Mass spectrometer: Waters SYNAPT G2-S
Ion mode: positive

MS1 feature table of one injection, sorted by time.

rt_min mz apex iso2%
23.00 397.8301 5.1e2 -
23.00 295.8761 4.7e2 -
23.00 419.7811 4.7e2 -
23.00 268.8763 3.8e2 -
23.00 332.8466 3.4e2 -
23.00 457.7686 3.4e2 -
23.00 480.7846 2.9e2 -
23.00 485.7639 2.6e2 -
23.00 349.8167 2.2e2 -
23.00 326.8255 2.1e2 -
23.05 319.8565 4.4e2 -
23.05 178.9100 4.0e2 -
23.05 373.8118 3.8e2 -
23.05 173.8694 3.8e2 -
23.05 329.8522 3.1e2 -
23.05 177.9010 3.0e2 -
23.05 401.7922 2.2e2 -
23.05 212.8847 2.0e2 -
23.13 347.8190 5.7e2 -
23.13 362.9274 4.1e2 -
23.13 429.2353 4.0e2 -
23.13 339.8287 3.9e2 -
23.13 552.7467 3.2e2 -
23.13 350.8362 2.8e2 -
23.13 353.8310 2.4e2 -
23.13 335.8323 2.2e2 -
23.13 445.8065 2.1e2 -
23.19 308.8733 4.6e2 -
23.19 479.7490 4.2e2 -
23.19 251.8965 3.0e2 -
23.19 194.9367 3.0e2 -
23.19 152.9222 2.9e2 -
23.19 410.7887 2.5e2 -
23.25 363.8595 6.8e2 -
23.25 337.8602 5.2e2 -
23.25 318.8622 4.9e2 -
23.25 412.7924 3.9e2 -
23.25 357.8106 3.8e2 -
23.25 470.7979 3.7e2 -
23.25 166.9338 3.4e2 -
23.25 198.9051 2.9e2 -
23.25 193.9171 2.8e2 -
23.25 276.9087 2.3e2 -
23.25 431.8008 1.8e2 -
23.33 310.8705 4.1e2 -
23.33 309.8521 3.1e2 -
23.33 489.7356 2.6e2 -
23.33 323.8339 2.6e2 -
23.33 272.8824 2.5e2 -
23.33 116.9318 2.4e2 -
23.33 224.1282 2.4e2 -
23.33 449.7748 2.1e2 -
23.38 402.8005 4.7e2 -
23.38 297.8738 3.6e2 -
23.38 467.7911 3.6e2 -
23.38 363.8168 3.4e2 -
23.38 437.8244 3.1e2 -
23.38 434.7772 3.1e2 -
23.38 477.7752 3.1e2 -
23.38 296.8437 2.6e2 -
23.38 613.1577 2.3e2 -
23.38 546.7326 2.1e2 -
23.47 269.8764 5.4e2 -
23.47 266.9149 4.9e2 -
23.47 318.8488 4.8e2 -
23.47 411.7583 4.2e2 -
23.47 377.8506 4.2e2 -
23.47 324.8270 4.0e2 -
23.47 330.8414 3.8e2 -
23.47 391.8125 3.8e2 -
23.47 439.7973 3.7e2 -
23.47 428.7679 2.9e2 -
23.47 202.8934 2.8e2 -
23.47 409.8162 2.7e2 -
23.47 153.9112 2.0e2 -
23.52 241.8840 7.7e2 -
23.52 134.9417 4.6e2 -
23.52 408.8264 3.9e2 -
23.52 407.8129 3.6e2 -
23.52 280.8624 3.5e2 -
23.52 325.8419 3.1e2 -
23.52 365.8325 3.0e2 -
23.60 235.1681 5.2e2 -
23.60 348.8882 4.6e2 -
23.60 411.7913 3.7e2 -
23.60 552.7531 3.1e2 -
23.60 424.8991 2.1e2 -
23.66 218.9255 7.0e2 -
23.66 386.7985 4.0e2 -
23.66 400.8000 3.7e2 -
23.66 424.7859 3.0e2 -
23.66 232.8897 2.6e2 -
23.66 425.8280 2.4e2 -
23.66 340.8464 2.1e2 -
23.72 267.8746 8.0e2 -
23.72 193.9312 6.0e2 -
23.72 358.8402 3.3e2 -
23.72 266.8572 2.5e2 -
23.72 378.8363 2.4e2 -
23.72 329.8762 2.3e2 -
23.72 357.8022 1.6e2 -
23.80 230.9286 3.1e2 -
23.80 417.7798 3.1e2 -
23.80 262.9219 3.0e2 -
23.80 389.8158 2.8e2 -
23.80 252.9005 2.8e2 -
23.80 186.9009 2.6e2 -
23.80 364.8180 2.4e2 -
23.80 234.8875 1.8e2 -
23.80 222.9075 1.6e2 -
23.85 289.8559 5.7e2 -
23.85 324.8340 5.4e2 -
23.85 209.9410 4.7e2 -
23.85 136.9317 3.9e2 -
23.85 286.9230 3.6e2 -
23.85 263.8661 3.6e2 -
23.85 417.8105 3.3e2 -
23.85 302.8518 3.2e2 -
23.94 230.8898 8.6e2 -
23.94 185.8838 4.5e2 -
23.94 369.8231 4.2e2 -
23.94 312.8364 3.5e2 -
23.94 340.8405 3.4e2 -
23.94 168.9183 3.1e2 -
23.94 373.8120 3.1e2 -
23.94 289.9042 3.0e2 -
23.94 456.7609 2.9e2 -
23.94 405.8481 2.3e2 -
23.94 278.8966 2.2e2 -
23.99 308.8678 7.9e2 -
23.99 329.8430 7.8e2 -
23.99 247.8922 5.3e2 -
23.99 193.9281 3.5e2 -
23.99 453.7857 3.2e2 -
23.99 315.8816 2.7e2 -
23.99 226.9113 2.0e2 -
23.99 427.7924 1.7e2 -
24.07 369.8371 8.1e2 -
24.07 269.9122 8.1e2 -
24.07 400.8059 3.3e2 -
24.07 507.7410 3.3e2 -
24.07 380.8218 3.3e2 -
24.07 447.7688 2.7e2 -
24.07 391.8053 2.1e2 -
24.13 297.8357 5.7e2 -
24.13 401.7976 4.0e2 -
24.13 310.8668 3.3e2 -
24.13 403.8100 2.7e2 -
24.13 238.8860 2.6e2 -
24.13 242.8798 2.1e2 -
24.19 264.8609 4.9e2 -
24.19 387.8349 3.7e2 -
24.19 168.9255 3.5e2 -
24.19 156.9615 3.0e2 -
24.19 243.8791 1.7e2 -
24.27 179.9106 3.5e2 -
24.27 178.1236 3.0e2 -
24.27 367.8201 2.9e2 -
24.27 165.9379 2.1e2 -
24.33 341.8349 4.6e2 -
24.33 447.8096 4.0e2 -
24.33 386.8348 3.8e2 -
24.33 206.9017 3.3e2 -
24.33 411.7659 2.8e2 -
24.33 294.8389 2.6e2 -
24.33 477.7769 2.5e2 -
24.33 177.9010 2.5e2 -
24.33 276.8820 2.4e2 -
24.33 237.9335 2.1e2 -
24.41 474.7701 3.1e2 -
24.41 291.8547 2.8e2 -
24.41 152.9226 2.6e2 -
24.41 397.8334 2.5e2 -
24.46 130.9665 6.2e2 -
24.46 379.8187 4.6e2 -
24.46 247.8867 3.9e2 -
24.46 185.8887 3.6e2 -
24.46 200.9276 3.2e2 -
24.46 362.8171 2.5e2 -
24.46 303.8444 2.1e2 -
24.54 281.8599 3.7e2 -
24.54 337.8641 3.5e2 -
24.54 418.7771 2.3e2 -
24.54 382.8041 2.1e2 -
24.60 228.9328 2.9e2 -
24.60 447.7770 2.6e2 -
